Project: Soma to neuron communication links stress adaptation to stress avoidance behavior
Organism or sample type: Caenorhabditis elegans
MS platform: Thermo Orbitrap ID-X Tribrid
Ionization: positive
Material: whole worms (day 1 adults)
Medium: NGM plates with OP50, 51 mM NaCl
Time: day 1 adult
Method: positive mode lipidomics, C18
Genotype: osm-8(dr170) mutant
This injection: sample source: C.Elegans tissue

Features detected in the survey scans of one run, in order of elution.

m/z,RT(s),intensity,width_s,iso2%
852.6220,584,5.0e5,9,-
802.6066,584,3.4e5,11,15
814.5585,584,1.8e5,9,-
365.2364,585,9.7e4,30,-
714.5066,588,6.8e5,11,12
399.3368,588,5.3e5,9,-
629.4562,588,4.5e5,9,-
805.5542,588,4.3e5,20,-
344.2067,588,2.2e5,88,-
358.2587,588,1.2e5,59,-
754.5380,588,1.1e5,9,-
820.5848,590,4.8e5,11,-
352.2329,590,3.2e5,58,-
478.3008,590,2.4e5,62,-
740.5192,590,1.9e5,6,-
716.5619,590,1.5e5,8,-
890.6378,590,1.4e5,14,-
674.5143,590,1.3e5,6,-
464.3216,590,1.0e5,99,-
676.4908,591,5.1e5,9,-
378.2485,591,1.9e5,61,-
444.2953,591,1.5e5,32,-
791.5556,591,1.4e5,6,-
441.2094,591,1.1e5,55,-
392.2642,593,3.1e5,61,-
462.3060,593,2.4e5,61,-
466.3009,593,1.8e5,36,-
294.1910,593,1.7e5,61,-
504.3529,593,1.1e5,30,-
410.2746,593,1.0e5,58,-
426.2697,593,9.8e4,55,-
792.5536,594,5.5e5,11,-
854.5664,594,4.7e5,12,15
1106.7824,594,2.1e5,9,-
698.4988,596,8.4e5,9,9
739.5261,596,5.5e5,8,-
406.2434,596,5.2e5,61,-
448.2903,596,3.9e5,59,-
553.8948,596,2.6e5,11,-
768.5770,596,2.0e5,6,-
450.3059,596,1.6e5,61,-
368.2277,596,1.3e5,58,-
916.5905,596,1.2e5,6,-
520.3474,596,1.0e5,61,-
364.2329,597,5.2e5,59,-
408.2590,597,4.2e5,58,-
418.2798,597,2.4e5,61,-
478.3888,597,2.2e5,30,-
366.2485,597,1.3e5,56,-
329.1570,597,1.1e5,24,-
404.2641,599,4.2e5,61,-
688.4908,599,3.6e5,9,-
438.2696,599,1.9e5,58,-
790.5375,599,1.1e5,9,-
383.1676,600,9.9e4,58,-
726.5068,602,8.2e5,12,12
703.5747,602,3.7e5,12,-
760.4881,603,3.3e5,9,-
841.5696,605,3.0e5,9,-
1482.0531,605,3.0e5,8,-
1488.1003,605,2.9e5,6,-
758.5595,605,2.6e5,15,-
802.6065,606,6.5e5,8,14
584.4733,606,1.1e5,338,-
804.5508,608,9.9e5,12,-
840.6219,608,7.7e5,9,17
632.4011,608,2.1e5,11,-
730.5381,608,2.0e5,11,-
269.1386,608,1.2e5,147,-
427.2512,609,7.5e5,11,8
604.3697,609,7.5e5,11,12
786.5038,609,5.5e5,11,16
587.3432,609,4.9e5,9,-
778.5587,609,3.7e5,11,-
569.3327,609,1.8e5,11,-
609.3250,609,1.8e5,11,-
735.6008,611,2.3e5,11,-
658.5098,612,1.3e5,365,-
852.6216,614,9.1e5,14,15
743.5562,614,2.0e5,8,-
792.5510,616,6.2e5,11,-
828.6221,616,3.3e5,11,-
752.5221,617,7.7e5,12,-
706.5402,617,3.5e5,11,-
880.5902,617,2.1e5,9,-
683.4641,619,2.2e5,11,-
916.5902,619,1.7e5,8,-
449.2941,619,1.1e5,108,-
664.4911,622,3.1e5,11,-
714.5066,623,3.6e5,11,-
1006.7663,623,3.2e5,11,25
733.5848,623,2.8e5,12,-
726.5072,625,2.2e5,11,-
503.8869,625,2.1e5,9,-
808.5449,625,1.8e5,9,-
866.6378,626,8.8e5,9,16
740.5225,626,6.1e5,20,15
851.6348,628,7.0e5,8,19
746.6506,629,1.6e5,6,-
730.5376,629,1.1e5,9,-
463.4121,632,2.6e5,6,-
805.5718,632,2.0e5,11,-
755.5388,634,4.0e5,12,-
790.5379,634,3.4e5,9,-
423.4197,634,1.2e5,8,-
790.6066,635,4.8e5,12,14
816.5514,635,3.0e5,11,-
904.5906,635,2.1e5,9,-
1464.1000,635,1.8e5,8,-
857.6745,635,1.5e5,9,-
871.6893,635,1.1e5,6,-
770.5227,637,3.8e5,9,-
770.5318,637,3.0e5,11,-
852.6216,637,3.0e5,8,-
808.5249,637,1.6e5,9,-
738.6114,637,1.3e5,9,-
887.6843,637,1.2e5,8,-
770.6287,637,1.0e5,11,-
874.5541,637,9.7e4,9,-
1476.2860,638,3.3e5,6,-
878.6373,638,3.0e5,11,-
1470.1928,638,2.6e5,8,59
796.6995,640,2.0e5,9,-
738.6821,640,1.7e5,9,-
756.5550,643,1.1e5,8,-
896.6302,643,1.0e5,8,-
739.5976,644,4.2e5,9,10
406.2798,646,2.2e5,26,-
906.4829,646,1.6e5,9,-
934.5147,646,1.3e5,6,-
766.5588,646,1.1e5,11,-
762.5043,647,1.6e5,11,-
789.5746,647,1.2e5,9,-
816.6222,649,7.8e5,11,11
792.5738,650,4.9e5,8,-
758.6052,650,1.1e5,8,-
797.5295,650,1.0e5,9,-
720.5539,652,3.4e5,14,-
856.5823,652,2.5e5,11,-
892.6534,652,1.4e5,8,-
795.6451,652,1.3e5,6,-
410.2747,652,1.0e5,18,-
433.2542,652,9.7e4,20,-
774.5038,654,6.2e5,11,14
420.2591,654,4.9e5,26,-
464.2852,654,3.1e5,24,-
792.5920,654,1.7e5,6,-
522.3270,654,1.7e5,21,-
482.2958,654,1.5e5,20,-
329.1569,654,1.3e5,24,-
728.5223,655,4.6e5,12,-
438.2696,655,2.2e5,21,-
480.2801,655,1.6e5,23,-
454.2645,655,1.5e5,23,-
510.2907,655,1.3e5,21,-
396.2227,655,1.2e5,23,-
383.1676,655,1.2e5,20,-
474.3423,655,1.1e5,30,-
441.2094,655,1.1e5,26,-
382.2434,655,9.7e4,55,-
436.3420,657,9.3e5,24,-
413.2661,657,4.8e5,23,-
1006.7663,657,3.4e5,8,29
452.2489,657,2.3e5,20,-
804.5510,657,2.0e5,9,-
341.1569,657,1.7e5,17,-
385.1833,657,1.6e5,20,-
466.2645,657,1.5e5,44,-
397.1831,657,1.5e5,11,-
368.2278,657,1.5e5,21,-
492.3161,657,1.4e5,20,-
357.1520,657,1.4e5,11,-
422.2383,657,1.3e5,23,-
339.1413,657,1.2e5,15,-
399.1992,657,1.2e5,15,-
459.2200,657,1.1e5,8,-
345.1520,657,1.1e5,11,-
283.1149,657,1.1e5,20,-
415.1938,657,1.1e5,11,-
327.2165,657,1.0e5,347,-
443.2253,657,1.0e5,15,-
438.2332,657,9.8e4,154,-
436.2540,658,3.1e5,88,-
654.5093,658,2.8e5,11,-
455.2251,658,1.2e5,11,-
327.1414,658,1.1e5,26,-
687.5588,660,2.6e5,9,-
808.5454,660,1.5e5,9,-
608.4202,660,1.3e5,6,-
808.6343,660,1.0e5,8,-
289.1645,660,1.0e5,135,-
376.3132,660,9.9e4,8,-
631.4962,661,9.6e5,8,8
866.6378,661,7.7e5,9,17
673.5428,661,7.5e5,9,11
644.4917,661,4.5e5,9,-
756.5539,661,2.7e5,9,-
924.5680,661,1.5e5,11,-
629.4806,661,9.8e4,6,-
1406.0152,663,1.4e5,6,-
832.0767,664,3.8e5,8,-
858.5392,664,2.8e5,9,-
1252.8568,664,2.4e5,5,-
825.5748,664,2.3e5,9,-
843.0689,664,1.6e5,8,-
718.5372,664,1.3e5,11,-
820.6349,666,6.0e5,9,-
820.5437,666,3.1e5,9,-
907.6893,666,2.6e5,11,-
1241.8663,666,2.1e5,8,-
820.6497,666,2.0e5,9,-
937.6984,666,1.4e5,9,-
921.7039,666,1.3e5,9,-
788.5196,667,1.0e5,9,-
664.4913,670,1.9e5,8,-
421.2543,670,1.1e5,14,-
434.2747,672,2.3e5,41,-
793.5709,672,2.0e5,9,-
482.4929,672,1.6e5,6,-
837.6191,673,1.9e5,8,-
652.4487,673,1.5e5,6,-
607.3912,673,1.5e5,6,-
624.4174,673,1.2e5,9,-
522.5970,673,9.8e4,11,-
780.5510,675,7.9e5,11,-
818.5666,675,6.9e5,14,-
819.5863,675,3.2e5,9,-
748.5282,675,1.9e5,8,-
847.6167,675,1.0e5,6,-
816.6223,676,5.0e5,9,-
854.6377,676,4.7e5,12,15
1487.0885,676,9.8e4,8,-
717.5904,678,5.3e5,14,-
774.5035,678,2.6e5,9,-
1442.0213,678,1.0e5,6,-
778.5378,679,5.4e5,15,-
785.5401,681,1.9e5,11,-
888.5685,681,1.5e5,11,-
901.6998,681,1.3e5,9,-
885.7048,681,1.0e5,6,-
784.6221,682,5.9e5,9,-
680.5244,682,3.7e5,14,-
1474.0841,682,3.2e5,14,48
795.5749,682,2.5e5,15,-
822.5401,682,1.6e5,11,-
784.6456,682,1.6e5,9,-
1492.1324,682,1.2e5,11,-
768.5512,684,8.3e5,15,-
804.6221,684,6.1e5,14,17
871.6894,684,1.5e5,12,-
807.0697,684,1.4e5,9,-
712.4879,688,1.5e5,20,-
466.4618,688,1.0e5,6,-
738.5047,690,1.5e5,11,-
730.5283,693,1.6e5,11,-
1486.0846,695,1.8e5,9,-
796.5261,695,1.6e5,6,-
862.5548,695,1.4e5,8,-
770.0611,695,1.4e5,8,-
759.5269,695,1.3e5,8,-
845.6739,695,1.2e5,11,-
781.0523,695,1.0e5,6,-
823.6038,696,5.2e5,24,-
758.6050,696,3.1e5,8,-
936.6192,696,1.3e5,9,-
678.5062,696,1.1e5,12,-
1498.0842,696,1.0e5,6,-
614.5717,698,1.1e5,6,-
751.6191,701,7.8e5,8,-
408.2591,701,4.0e5,23,-
352.2329,701,2.8e5,23,-
792.5746,701,1.6e5,8,-
430.2798,701,1.4e5,26,-
466.3009,701,1.4e5,23,-
323.1465,701,1.1e5,27,-
776.5789,701,1.0e5,12,-
410.2746,701,1.0e5,9,-
392.2643,702,3.0e5,23,-
348.2380,702,3.0e5,24,-
374.2536,702,2.6e5,134,-
290.1961,702,2.2e5,132,-
422.2747,702,1.9e5,26,-
794.5328,702,1.9e5,11,-
720.5542,702,1.7e5,9,-
294.1911,702,1.6e5,24,-
788.5199,702,1.5e5,8,-
690.5067,704,4.9e5,9,-
644.6188,704,1.9e5,6,-
800.5195,704,1.2e5,6,-
377.2362,704,1.0e5,21,-
818.5664,705,5.7e5,11,-
469.4977,705,4.9e5,9,-
658.5979,705,4.8e5,9,-
854.6377,705,3.9e5,6,-
433.4765,705,2.6e5,8,-
547.3992,705,2.5e5,8,-
616.5875,705,1.8e5,8,-
856.5820,705,1.4e5,8,-
770.5692,707,3.2e5,9,-
599.5609,707,1.6e5,8,-
441.4664,707,1.5e5,8,-
732.5540,707,1.3e5,15,-
635.5219,707,1.3e5,8,-
700.6447,707,1.3e5,6,-
656.5817,707,1.1e5,12,-
814.6764,707,1.1e5,12,-
630.5670,708,3.6e5,9,-
1366.1462,708,3.1e5,8,-
1388.1275,708,1.0e5,8,-
753.6702,710,5.8e5,8,-
754.5714,710,5.5e5,11,-
1140.9064,710,3.9e5,9,-
854.7332,710,3.1e5,9,-
753.5423,710,2.7e5,9,-
1499.1744,710,2.6e5,12,-
776.0955,710,2.3e5,12,-
866.6378,710,1.8e5,12,-
764.6037,711,7.5e5,9,-
840.7180,711,4.0e5,12,-
754.6528,711,2.8e5,9,-
764.1010,711,1.8e5,9,-
751.6012,713,4.0e5,9,-
753.5546,713,3.2e5,12,-
830.5675,713,2.9e5,12,-
753.6831,713,2.6e5,8,-
791.5685,713,2.5e5,12,-
1151.8972,713,1.5e5,9,-
680.5248,714,3.3e5,9,-
810.6594,714,2.8e5,12,-
870.7288,714,1.7e5,12,-
857.5985,714,1.6e5,11,-
819.5870,714,1.5e5,6,-
867.6411,714,1.2e5,11,-
1469.1290,716,2.6e5,9,39
843.6402,716,9.6e4,6,-
630.5092,717,1.2e5,11,-
728.5225,719,7.6e5,9,-
582.4726,719,3.8e5,9,-
522.4879,719,2.4e5,8,-
738.5045,719,1.9e5,9,-
807.5882,719,1.0e5,9,-
678.5066,720,8.2e5,9,-
868.6532,722,9.0e5,11,16
830.6377,722,4.6e5,14,-
779.6271,722,1.3e5,11,-
1458.0538,722,1.2e5,8,-
844.5820,723,8.5e5,11,17
880.6532,723,6.9e5,9,14
1484.0681,725,2.0e5,6,-
1446.0522,725,9.6e4,6,-
764.5198,726,4.0e5,11,-
726.5044,726,1.2e5,18,-
780.5905,728,2.1e5,9,-
524.5036,728,1.8e5,9,-
645.4763,728,1.2e5,9,-
1289.9455,728,1.0e5,8,-
766.5385,729,3.9e5,9,-
374.2536,729,2.6e5,24,-
462.3060,731,2.4e5,26,-
504.3165,731,1.6e5,23,-
466.3009,731,1.6e5,17,-
311.1463,731,1.1e5,23,-
796.5854,733,6.9e5,9,-
346.2224,733,5.3e5,26,-
334.2224,733,4.0e5,26,-
413.2661,733,3.5e5,24,-
567.9105,733,2.0e5,9,-
478.3009,733,2.0e5,23,-
506.3323,733,1.8e5,24,-
376.2693,733,1.6e5,21,-
1134.8141,733,1.5e5,9,-
482.2959,733,1.3e5,14,-
364.2330,734,5.5e5,26,-
408.2591,734,4.6e5,21,-
448.2904,734,4.1e5,26,-
352.2330,734,3.4e5,17,-
422.2748,734,2.1e5,23,-
478.3890,734,2.1e5,24,-
372.2380,734,1.6e5,29,-
522.3271,734,1.6e5,21,-
596.5400,734,1.3e5,6,-
370.2588,734,9.9e4,126,-
466.4617,736,4.1e5,9,-
768.5512,736,3.1e5,9,-
480.3166,736,9.6e4,27,-
738.5040,737,2.7e5,9,-
834.6006,739,4.6e5,9,-
804.6231,739,1.5e5,9,-
1488.0996,740,7.8e5,8,46
1476.1003,740,1.3e5,9,-
810.5418,742,2.3e5,12,-
1169.3647,742,2.0e5,8,-
773.6242,742,1.6e5,9,-
803.5914,742,1.3e5,11,-
772.5479,743,9.3e5,8,-
772.6312,743,7.7e5,11,9
772.5379,743,5.2e5,12,-
783.5758,743,4.2e5,9,-
859.6891,743,3.7e5,11,15
772.6443,743,3.5e5,9,21
